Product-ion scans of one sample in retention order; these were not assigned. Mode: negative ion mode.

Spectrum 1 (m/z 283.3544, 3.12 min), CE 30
>50% at m/z 70.8140.

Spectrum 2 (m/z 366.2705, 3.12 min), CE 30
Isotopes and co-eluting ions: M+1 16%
>50% at m/z 284.2678.
15-50% at m/z 366.2707.
4-15% at m/z 283.2643.

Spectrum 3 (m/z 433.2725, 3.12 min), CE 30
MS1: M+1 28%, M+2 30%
>50% at m/z 283.2640.
15-50% at m/z 127.0002, 351.2536.
4-15% at m/z 220.1630, 263.2946, 352.8078.

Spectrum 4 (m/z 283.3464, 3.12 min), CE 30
>50% at m/z 70.8142.

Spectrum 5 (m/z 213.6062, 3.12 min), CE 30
>50% at m/z 148.1123, 149.1157.
15-50% at m/z 92.0493, 93.0526, 141.0005, 142.0039, 142.9959, 146.0965, 147.1000.
4-15% at m/z 136.0429, 137.0455, 138.0381, 150.1184, 156.0116, 157.0151, 158.0070.

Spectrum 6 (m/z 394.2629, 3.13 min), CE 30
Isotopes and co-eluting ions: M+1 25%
>50% at m/z 140.1646, 232.9224, 252.7744, 304.2459.

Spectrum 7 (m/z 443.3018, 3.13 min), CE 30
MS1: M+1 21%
>50% at m/z 215.6520.
15-50% at m/z 96.5327, 124.3769, 135.2243, 275.3370.

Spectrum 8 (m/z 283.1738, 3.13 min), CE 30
>50% at m/z 70.8140.

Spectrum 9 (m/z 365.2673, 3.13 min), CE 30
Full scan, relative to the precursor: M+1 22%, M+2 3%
>50% at m/z 283.2642.
15-50% at m/z 365.2670.

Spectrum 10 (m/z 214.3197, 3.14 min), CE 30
>50% at m/z 146.0966, 148.1124.
15-50% at m/z 92.0493, 138.0382, 142.9958, 158.0067.
4-15% at m/z 150.1185.

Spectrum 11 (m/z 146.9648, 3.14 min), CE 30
>50% at m/z 96.1385, 100.1413.

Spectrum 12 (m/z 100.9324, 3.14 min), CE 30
>50% at m/z 100.9323.
<4% at m/z 91.0586.

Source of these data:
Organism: Homo sapiens
MS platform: Thermo Q Exactive HF hybrid Orbitrap
Method: reversed phase C18, negative mode
Time: 6 days
Mass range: lowmz
Genotype: HADHA mutant
Treatment: fatty acid supplementation
Material: iPSC-derived cardiomyocytes
Dataset: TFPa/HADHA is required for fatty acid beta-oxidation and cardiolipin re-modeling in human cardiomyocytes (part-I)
